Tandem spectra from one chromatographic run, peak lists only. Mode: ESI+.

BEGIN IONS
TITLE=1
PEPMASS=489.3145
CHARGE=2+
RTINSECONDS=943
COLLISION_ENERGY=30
950.2325 5
367.9724 5
283.1770 5
221.1383 8
177.1125 29
149.1179 7
134.0899 4
133.0863 75
131.0709 5
124.0810 15
117.0912 5
102.0681 13
91.5906 10
89.0605 100
87.0448 16
80.0552 13
73.0657 5
73.0291 12
END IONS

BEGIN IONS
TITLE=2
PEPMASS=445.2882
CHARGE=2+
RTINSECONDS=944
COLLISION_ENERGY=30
816.5572 5
359.0296 7
221.1382 7
199.1268 5
177.1126 26
155.0995 8
149.1177 6
134.0899 6
133.5881 5
133.0864 76
124.0812 11
111.0737 5
102.0682 10
91.5931 8
89.0606 100
87.0447 12
80.0552 15
73.0291 11
END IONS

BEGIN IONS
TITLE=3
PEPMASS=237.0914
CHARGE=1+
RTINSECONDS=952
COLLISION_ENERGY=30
195.0444 15
179.1436 9
177.0340 18
174.0217 7
167.0499 27
156.0112 7
152.9977 88
149.0391 8
149.0242 12
139.0553 7
134.9872 36
130.9791 9
125.0030 100
111.9851 12
111.0240 11
106.9927 55
97.0082 37
78.9978 10
END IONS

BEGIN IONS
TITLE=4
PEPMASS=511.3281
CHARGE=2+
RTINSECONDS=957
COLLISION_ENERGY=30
241.2946 7
225.3764 6
177.1125 22
149.1185 6
145.9465 7
133.0863 66
132.7652 7
131.0698 9
124.0813 8
105.1098 7
105.1023 6
91.5912 15
89.0605 100
87.0448 12
82.1252 7
80.0554 7
78.4105 6
73.0291 7
END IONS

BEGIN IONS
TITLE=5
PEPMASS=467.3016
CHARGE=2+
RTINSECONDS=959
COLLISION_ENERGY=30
221.1391 8
199.1257 6
177.1129 23
155.0991 8
149.1173 7
134.0900 7
133.0863 79
131.0700 7
124.0809 15
107.0708 6
102.0681 10
91.5946 8
90.0634 5
89.0605 100
87.0450 17
80.0552 11
73.0657 5
73.0292 10
END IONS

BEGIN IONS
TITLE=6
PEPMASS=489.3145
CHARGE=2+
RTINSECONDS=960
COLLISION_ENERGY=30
609.8580 4
314.7896 4
223.4547 4
221.1391 7
199.1258 5
177.1124 32
155.0995 9
149.1174 4
133.0863 89
131.0708 4
124.0807 6
102.0681 9
91.5953 10
91.5902 7
89.0605 100
87.0448 19
80.0553 10
73.0290 16
END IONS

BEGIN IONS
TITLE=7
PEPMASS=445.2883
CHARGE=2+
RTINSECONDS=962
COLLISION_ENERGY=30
616.7386 5
359.0284 6
221.1416 5
199.1251 5
177.1122 32
155.0988 8
149.1172 8
146.0937 6
133.0863 69
124.0804 5
102.0682 10
91.5920 16
90.9767 6
89.0606 100
87.0445 14
80.0553 9
73.0652 5
73.0292 11
END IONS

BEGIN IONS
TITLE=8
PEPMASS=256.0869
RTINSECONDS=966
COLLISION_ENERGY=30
213.5778 16
191.0370 20
189.9791 36
189.0079 18
186.9920 20
185.2450 17
181.3269 21
174.0211 69
163.9765 52
163.0753 26
157.6492 17
156.0100 45
146.9613 48
145.9658 28
131.9740 28
130.9788 46
128.9870 28
128.9510 100
END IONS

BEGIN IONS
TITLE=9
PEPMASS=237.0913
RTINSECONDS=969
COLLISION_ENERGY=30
237.0909 6
195.0448 15
179.1432 6
177.0340 15
174.0218 9
167.0498 27
156.0111 6
152.9978 72
149.0392 7
149.0239 10
134.9872 39
130.9794 7
125.0031 100
111.9849 12
111.0239 11
106.9926 54
97.0082 34
78.9977 9
END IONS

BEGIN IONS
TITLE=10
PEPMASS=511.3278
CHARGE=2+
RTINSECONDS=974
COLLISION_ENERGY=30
645.6613 7
363.5048 6
177.1126 20
145.6704 6
144.8318 7
134.0896 6
133.0864 70
124.0808 11
123.5233 6
122.9261 6
91.5923 26
90.0634 7
89.0605 100
87.0448 15
80.0556 8
END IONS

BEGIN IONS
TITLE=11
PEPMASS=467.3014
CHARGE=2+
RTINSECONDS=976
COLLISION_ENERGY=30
221.1396 5
199.1256 6
177.1124 30
155.0992 13
149.1178 9
146.0941 4
134.0895 6
133.0863 80
124.0808 7
107.0709 5
102.0682 11
91.5937 11
89.0605 100
87.0449 15
80.0553 11
73.0654 6
73.0292 9
END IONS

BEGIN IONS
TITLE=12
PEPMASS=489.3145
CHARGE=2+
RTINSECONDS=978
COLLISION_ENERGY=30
639.2028 4
199.1255 8
177.1125 28
155.0992 9
149.1170 8
134.0893 5
133.0863 71
131.0700 5
124.0812 8
107.0714 5
102.0680 8
91.5947 12
91.5893 5
89.0605 100
87.0447 14
80.0552 11
73.0654 6
73.0291 11
END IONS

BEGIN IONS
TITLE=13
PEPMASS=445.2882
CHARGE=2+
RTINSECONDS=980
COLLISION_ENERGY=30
390.3110 5
359.0267 5
178.1171 5
177.1128 19
149.1177 8
146.0940 6
134.0893 6
133.0862 81
124.5845 5
124.0809 7
104.2512 5
102.0682 12
91.5931 11
89.0605 100
87.0445 13
80.0555 6
73.0291 7
69.0703 5
END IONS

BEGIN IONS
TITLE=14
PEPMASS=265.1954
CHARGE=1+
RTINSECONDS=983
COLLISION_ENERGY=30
225.1021 9
205.0754 9
181.1008 7
163.0282 27
149.0238 7
145.0171 10
139.0728 74
139.0553 30
135.0031 5
132.0446 7
127.0730 61
98.0779 5
97.0082 100
90.9772 8
87.0447 12
84.9605 38
78.9978 12
59.0500 7
END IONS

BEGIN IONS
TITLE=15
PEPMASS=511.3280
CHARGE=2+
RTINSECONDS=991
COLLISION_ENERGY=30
828.7518 10
392.4164 9
382.7791 10
287.3529 9
241.3175 9
208.6831 9
177.1129 37
136.2476 8
135.4396 9
133.0865 84
124.0802 11
104.3238 8
91.5965 15
91.5905 20
89.0605 100
87.0448 11
80.0555 11
73.0292 10
END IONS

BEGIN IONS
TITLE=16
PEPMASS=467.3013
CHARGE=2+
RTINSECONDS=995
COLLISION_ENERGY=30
221.1386 4
178.1147 4
177.1125 24
155.0996 9
149.1174 6
133.0862 81
131.0703 5
124.0811 7
107.0712 5
102.0680 14
91.5956 6
91.5897 5
89.0605 100
87.0450 13
80.0551 8
73.0290 10
END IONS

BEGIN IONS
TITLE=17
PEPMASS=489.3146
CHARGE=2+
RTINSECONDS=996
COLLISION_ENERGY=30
309.1906 4
221.1402 7
199.1257 5
177.1126 22
155.0991 4
149.1180 11
133.0863 72
131.0706 7
124.0816 10
102.0679 11
91.5966 8
91.5906 9
90.0636 4
89.0606 100
87.0447 14
80.0551 13
73.0657 5
73.0291 9
END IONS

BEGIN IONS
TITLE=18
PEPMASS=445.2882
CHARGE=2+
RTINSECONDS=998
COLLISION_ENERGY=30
283.1759 4
221.1387 7
199.1259 8
177.1123 20
168.1071 6
155.0993 6
149.1177 10
146.0939 5
133.0865 69
124.0810 8
102.0681 11
91.5924 10
89.0605 100
87.0812 4
87.0448 8
80.0554 13
73.0658 6
73.0291 10
END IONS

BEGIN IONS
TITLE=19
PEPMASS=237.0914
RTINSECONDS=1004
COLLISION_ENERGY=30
195.0452 17
179.1432 9
177.0344 20
174.0217 8
167.0500 25
156.0116 7
152.9978 74
149.0394 7
149.0236 13
134.9873 37
130.9789 9
125.0030 100
113.9643 5
111.9851 13
111.0236 9
106.9926 48
97.0083 33
78.9979 9
END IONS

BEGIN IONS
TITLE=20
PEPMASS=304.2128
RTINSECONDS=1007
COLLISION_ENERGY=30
199.1696 7
112.1207 7
111.1174 100
69.0707 29
END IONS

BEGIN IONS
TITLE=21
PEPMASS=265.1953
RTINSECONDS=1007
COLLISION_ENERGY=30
225.1026 12
205.0751 7
181.1027 7
163.0284 22
159.1165 5
149.0234 11
145.0180 7
139.0727 57
139.0555 30
132.0453 9
127.0731 46
102.9710 11
97.0082 100
90.9773 12
87.0449 9
84.9604 37
78.9978 12
59.0500 13
END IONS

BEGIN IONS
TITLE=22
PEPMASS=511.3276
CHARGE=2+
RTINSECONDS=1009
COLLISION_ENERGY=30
585.4053 9
491.8076 8
306.3410 8
256.2633 8
221.1388 10
177.1127 25
155.1002 9
149.1178 10
133.0864 86
102.0680 16
97.5139 7
91.5926 18
90.0639 8
89.0605 100
87.0446 15
84.6904 8
81.3766 8
73.0291 12
END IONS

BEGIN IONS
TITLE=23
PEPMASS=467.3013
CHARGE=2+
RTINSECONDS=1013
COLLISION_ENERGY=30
221.1380 7
199.1256 5
177.1120 23
155.0992 14
149.1175 8
134.0899 4
133.0863 82
124.0810 8
102.0682 14
91.5938 8
90.0639 6
89.0606 100
87.0447 13
80.0552 16
73.0292 9
END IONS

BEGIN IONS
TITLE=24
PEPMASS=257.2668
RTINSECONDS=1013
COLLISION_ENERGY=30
257.2669 100
174.0223 10
156.0112 9
131.9244 9
130.9796 17
128.9518 8
126.8969 9
113.9648 18
111.9852 10
110.0723 8
102.0917 13
90.9488 9
88.9691 8
88.0764 9
83.0862 9
END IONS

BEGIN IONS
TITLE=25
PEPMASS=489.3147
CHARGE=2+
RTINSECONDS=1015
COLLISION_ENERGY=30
319.5212 4
265.1641 4
221.1388 10
177.1124 28
155.1001 5
149.1176 8
134.0895 6
133.0864 72
131.0705 4
124.0811 8
102.0684 13
91.5944 11
89.0605 100
87.0447 15
80.0553 13
73.0292 12
END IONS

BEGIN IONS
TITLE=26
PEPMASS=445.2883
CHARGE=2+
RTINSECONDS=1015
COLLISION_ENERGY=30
820.0031 4
742.1765 4
639.5650 4
177.1124 30
155.0994 4
149.1174 12
146.0937 6
134.0894 4
133.0863 65
131.0702 5
124.0810 12
107.0713 5
102.0679 13
91.5916 9
89.0606 100
87.0447 12
80.0552 10
73.0290 9
END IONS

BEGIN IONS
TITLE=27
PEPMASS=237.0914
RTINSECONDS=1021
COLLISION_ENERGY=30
195.0448 16
179.1438 8
177.0346 16
174.0217 9
167.0497 23
156.0117 7
152.9978 83
149.0389 8
149.0237 14
134.9872 38
130.9790 10
125.0030 100
111.9849 12
111.0236 10
106.9925 51
97.0083 34
90.9773 6
78.9979 8
END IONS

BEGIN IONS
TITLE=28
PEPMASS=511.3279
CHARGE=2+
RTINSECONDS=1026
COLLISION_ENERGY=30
648.9449 8
505.5088 8
463.5831 8
201.1212 7
182.0485 7
177.1127 29
155.0991 10
138.9496 6
133.0863 76
114.9975 7
102.0681 13
92.2220 7
91.5915 18
89.0605 100
87.0446 14
73.0292 9
END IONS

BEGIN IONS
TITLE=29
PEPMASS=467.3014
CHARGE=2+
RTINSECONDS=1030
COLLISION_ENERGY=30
221.1392 6
177.1127 29
171.1499 5
155.0994 5
149.1177 6
134.0900 5
133.0863 73
124.0811 8
102.0684 13
91.5937 10
89.0606 100
87.0451 12
80.0555 12
73.0292 7
END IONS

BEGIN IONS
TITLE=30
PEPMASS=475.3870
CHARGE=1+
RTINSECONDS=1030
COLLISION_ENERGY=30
321.1215 5
218.2393 5
195.1194 9
194.1155 100
160.1254 5
105.0808 4
89.0603 6
END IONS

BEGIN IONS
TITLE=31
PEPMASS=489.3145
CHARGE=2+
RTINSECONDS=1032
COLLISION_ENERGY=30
684.9534 5
283.1763 5
221.1384 8
177.1122 25
155.0993 10
149.1177 7
146.0943 4
134.0896 5
133.0863 76
131.0708 4
124.0808 6
107.0712 6
102.0684 7
91.5922 13
89.0605 100
87.0448 20
80.0556 11
73.0291 6
END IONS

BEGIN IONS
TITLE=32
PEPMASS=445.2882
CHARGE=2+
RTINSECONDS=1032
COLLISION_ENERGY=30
647.3028 4
283.1763 5
221.1375 5
177.1125 28
155.0993 8
149.1179 7
133.0863 64
124.0813 6
107.0714 5
102.0681 10
91.5917 9
90.0640 4
89.0606 100
87.0447 12
80.0552 6
73.0290 8
END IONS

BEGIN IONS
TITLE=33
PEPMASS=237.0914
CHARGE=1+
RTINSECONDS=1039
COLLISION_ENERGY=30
195.0446 16
179.1435 7
177.0340 22
174.0217 7
167.0498 24
156.0111 8
152.9978 88
149.0236 13
134.9871 31
130.9792 8
125.0030 100
113.9643 7
111.9853 11
111.0240 11
106.9925 57
97.0083 40
78.9977 8
70.9585 7
END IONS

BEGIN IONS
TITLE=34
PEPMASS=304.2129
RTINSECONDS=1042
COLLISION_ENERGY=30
199.1696 7
112.1207 8
111.1174 100
69.0707 29
END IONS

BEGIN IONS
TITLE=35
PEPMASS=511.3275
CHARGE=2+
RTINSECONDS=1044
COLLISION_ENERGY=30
354.7483 6
350.7657 6
323.2578 7
269.8038 7
247.9052 6
224.7482 7
221.1409 8
177.1119 29
175.9207 7
133.0861 58
124.0812 7
116.3920 7
91.5949 24
89.0606 100
87.0447 15
80.0556 7
79.3408 6
73.0292 9
END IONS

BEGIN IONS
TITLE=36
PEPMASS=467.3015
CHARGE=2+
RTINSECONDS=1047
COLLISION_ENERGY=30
221.1387 7
177.1122 30
155.0995 5
149.1178 8
134.0894 5
133.0862 81
131.0706 6
124.0810 11
102.0682 10
91.5947 7
89.0605 100
87.0449 13
80.0554 10
73.0656 6
73.0291 12
END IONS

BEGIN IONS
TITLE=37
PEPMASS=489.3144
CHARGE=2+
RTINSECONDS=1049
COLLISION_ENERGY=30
300.9353 5
221.1388 10
199.1263 9
177.1122 25
167.8576 4
164.1051 5
155.0999 11
149.1181 10
134.0897 7
133.0862 81
131.0706 4
124.0814 7
102.0681 7
91.5910 13
89.0606 100
87.0448 17
80.0554 12
73.0290 10
END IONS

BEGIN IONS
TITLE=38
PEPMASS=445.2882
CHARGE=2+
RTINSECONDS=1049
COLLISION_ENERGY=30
221.1394 7
177.1127 20
164.1045 7
155.0993 14
149.1177 5
146.0930 6
133.0863 74
124.0813 6
110.7971 4
107.0709 6
102.0681 12
91.5912 8
90.0636 6
89.0605 100
87.0811 6
87.0448 10
80.0552 10
73.0291 8
END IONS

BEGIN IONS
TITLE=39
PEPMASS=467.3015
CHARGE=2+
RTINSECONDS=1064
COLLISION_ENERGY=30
221.1380 6
177.1125 26
155.0995 6
149.1175 6
133.0863 79
124.0812 9
107.0708 4
102.0681 11
91.5929 8
90.0635 4
89.0606 100
87.0449 13
80.0553 10
73.0655 4
73.0292 11
END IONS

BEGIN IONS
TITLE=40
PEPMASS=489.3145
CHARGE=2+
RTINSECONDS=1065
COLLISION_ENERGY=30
911.9087 4
451.3455 4
221.1382 4
199.1263 6
177.1122 30
155.0999 6
149.1178 6
133.0863 70
124.0811 11
107.0715 8
102.0681 14
91.5945 10
89.0606 100
87.0448 10
80.0553 10
73.0290 10
END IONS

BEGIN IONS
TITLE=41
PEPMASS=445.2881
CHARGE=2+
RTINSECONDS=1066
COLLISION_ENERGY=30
570.7165 4
305.1942 4
221.1383 6
199.1253 6
177.1123 28
155.0997 9
149.1177 7
146.0945 6
133.0863 83
131.0707 5
124.0812 7
102.0678 15
91.5928 10
90.0636 7
89.0606 100
87.0446 12
80.0554 12
73.0291 13
END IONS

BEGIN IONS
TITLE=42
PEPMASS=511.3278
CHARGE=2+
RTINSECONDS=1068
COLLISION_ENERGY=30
538.7888 7
357.1911 8
355.1843 7
342.7085 7
302.4542 8
221.1394 8
177.1129 30
174.8996 7
155.0989 8
149.1175 9
133.0862 80
102.0680 8
91.5909 24
90.9769 8
89.0606 100
87.0447 12
80.0550 21
73.0292 12
END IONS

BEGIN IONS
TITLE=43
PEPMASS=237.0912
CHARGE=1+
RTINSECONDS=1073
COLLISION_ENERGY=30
195.0437 12
179.1440 7
177.0345 17
167.0500 23
156.0114 9
152.9979 85
149.0384 11
149.0238 17
139.0550 7
134.9873 34
130.9795 11
125.0031 100
111.9851 12
111.0237 11
106.9927 57
97.0083 39
90.9774 6
78.9979 9
END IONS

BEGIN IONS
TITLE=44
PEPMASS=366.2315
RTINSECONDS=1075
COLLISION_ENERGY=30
339.2399 30
338.2386 100
315.1404 29
305.8089 27
262.2583 29
243.9895 26
149.0244 34
129.9596 29
90.9774 36
90.1205 27
END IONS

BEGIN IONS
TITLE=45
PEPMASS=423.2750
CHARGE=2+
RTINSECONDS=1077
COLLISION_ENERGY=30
396.2558 24
383.2094 6
382.2490 9
382.2047 42
355.2132 17
354.2099 100
353.2144 9
338.0344 5
273.9950 6
177.1128 14
171.9727 5
133.0863 31
102.0679 5
91.5938 18
90.9774 9
89.0607 48
87.0448 7
83.5675 5
END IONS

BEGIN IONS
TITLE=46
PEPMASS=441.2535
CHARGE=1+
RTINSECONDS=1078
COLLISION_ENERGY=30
396.2536 19
383.2086 22
382.2070 60
360.1169 14
355.2133 25
354.2086 100
353.2144 14
291.9664 15
255.1731 12
245.0446 12
142.9777 12
90.9775 17
57.9451 11
END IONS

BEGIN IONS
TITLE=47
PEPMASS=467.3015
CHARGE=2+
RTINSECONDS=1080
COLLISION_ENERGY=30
221.1392 7
199.1257 5
177.1125 29
155.0989 7
149.1173 9
146.0944 4
134.0897 6
133.0864 90
131.0704 6
124.0812 8
107.0710 6
102.0682 15
91.5943 8
90.0642 5
89.0606 100
87.0448 15
80.0552 12
73.0290 11
END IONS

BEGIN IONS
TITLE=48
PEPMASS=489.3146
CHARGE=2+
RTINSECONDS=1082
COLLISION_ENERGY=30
404.2026 4
221.1379 8
199.1262 5
177.1127 28
155.0995 12
149.1176 10
146.0941 5
134.0901 5
133.0862 70
124.0812 9
117.0917 4
102.0680 13
91.5926 14
90.0637 5
89.0605 100
87.0448 13
80.0550 9
73.0292 10
END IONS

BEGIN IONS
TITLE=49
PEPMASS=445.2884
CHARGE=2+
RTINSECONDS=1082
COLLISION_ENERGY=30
599.8005 4
359.0295 6
221.1379 8
199.6299 5
177.1128 31
155.0993 4
149.1178 5
146.0941 6
133.0864 81
131.0706 8
102.0681 10
91.5958 14
91.5896 6
89.0606 100
87.0447 12
80.0553 10
73.0292 10
69.0710 4
END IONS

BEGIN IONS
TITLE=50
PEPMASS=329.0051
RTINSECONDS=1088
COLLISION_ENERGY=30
264.8726 11
184.9693 18
176.9901 8
174.9924 9
159.0421 7
98.9848 100
END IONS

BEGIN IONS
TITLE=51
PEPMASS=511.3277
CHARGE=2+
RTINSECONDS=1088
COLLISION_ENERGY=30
908.0975 8
830.6934 9
249.8578 7
193.5780 7
177.1126 33
158.4218 6
155.0995 13
146.3244 8
133.0864 72
102.0679 9
91.5929 16
89.0605 100
87.0447 13
73.0290 14
END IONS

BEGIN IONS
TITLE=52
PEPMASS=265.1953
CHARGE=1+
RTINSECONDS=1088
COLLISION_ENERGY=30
225.1028 9
205.0750 8
181.1019 10
181.0396 7
163.0284 29
149.0231 10
145.0179 11
139.0729 63
139.0555 27
132.0447 6
127.0732 60
102.9711 9
97.0083 100
90.9770 5
87.0446 8
84.9606 45
78.9978 16
59.0501 7
END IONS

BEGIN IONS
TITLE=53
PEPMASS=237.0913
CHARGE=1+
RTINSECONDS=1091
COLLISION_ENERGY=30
195.0447 10
179.1434 7
177.0343 15
174.0215 15
167.0500 17
156.0105 12
152.9978 72
149.0240 14
148.9901 9
146.9745 8
139.0549 8
134.9871 31
130.9793 13
125.0030 100
111.9849 16
111.0240 8
106.9927 49
97.0082 32
END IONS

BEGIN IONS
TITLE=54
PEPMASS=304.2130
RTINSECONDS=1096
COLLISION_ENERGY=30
199.1695 7
112.1206 8
111.1174 100
69.0707 29
END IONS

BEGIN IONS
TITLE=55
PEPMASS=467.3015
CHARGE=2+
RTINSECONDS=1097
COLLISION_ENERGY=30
221.1392 5
177.1125 23
149.1178 10
146.0941 4
134.0898 4
133.0863 68
124.0813 8
107.0712 4
102.0679 13
91.5913 5
89.0605 100
87.0447 12
80.0554 10
73.0657 5
73.0290 9
END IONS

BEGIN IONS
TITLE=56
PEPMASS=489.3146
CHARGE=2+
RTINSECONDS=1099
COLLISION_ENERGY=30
283.1765 6
221.1392 6
210.1863 8
177.1125 27
155.0998 8
149.1175 5
133.0864 77
124.0811 6
107.0709 5
102.0681 8
91.5909 9
89.0605 100
87.0449 17
80.0553 11
73.0291 9
END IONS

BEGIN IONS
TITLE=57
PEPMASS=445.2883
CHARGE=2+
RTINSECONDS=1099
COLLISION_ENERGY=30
811.3275 4
359.0320 5
177.1117 26
155.0992 9
149.1180 7
134.0903 6
133.0862 71
124.0810 9
107.0708 5
102.0683 8
91.5938 7
90.0638 5
89.0605 100
87.0808 4
87.0448 12
80.0554 9
73.0291 7
END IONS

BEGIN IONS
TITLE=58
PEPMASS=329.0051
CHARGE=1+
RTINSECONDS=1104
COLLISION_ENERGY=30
264.8743 4
227.0180 6
184.9693 20
176.9899 4
174.9926 9
159.0424 9
98.9848 100
END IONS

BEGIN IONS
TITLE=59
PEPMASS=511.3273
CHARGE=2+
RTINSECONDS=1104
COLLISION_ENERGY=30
877.6933 6
840.2494 7
748.2233 7
725.3134 8
221.1404 6
177.1126 28
155.0991 7
149.1167 8
133.0862 73
117.0912 7
108.0392 7
107.0695 6
102.0684 9
91.5960 8
91.5911 11
89.0606 100
87.0448 17
73.0290 7
END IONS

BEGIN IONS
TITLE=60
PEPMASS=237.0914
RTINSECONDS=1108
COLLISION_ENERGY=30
195.0447 14
179.1436 9
177.0343 19
174.0216 7
167.0496 23
156.0113 7
152.9978 78
149.0236 15
148.9899 6
146.9742 6
134.9871 32
130.9794 10
125.0030 100
111.9849 16
111.0238 9
106.9926 54
97.0081 35
78.9978 7
END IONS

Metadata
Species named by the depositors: Reticulitermes speratus
Acquired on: Q Exactive
Run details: isolate: WMC_MT552; tissue: Worker midgut content; organism: Reticulitermes speratus
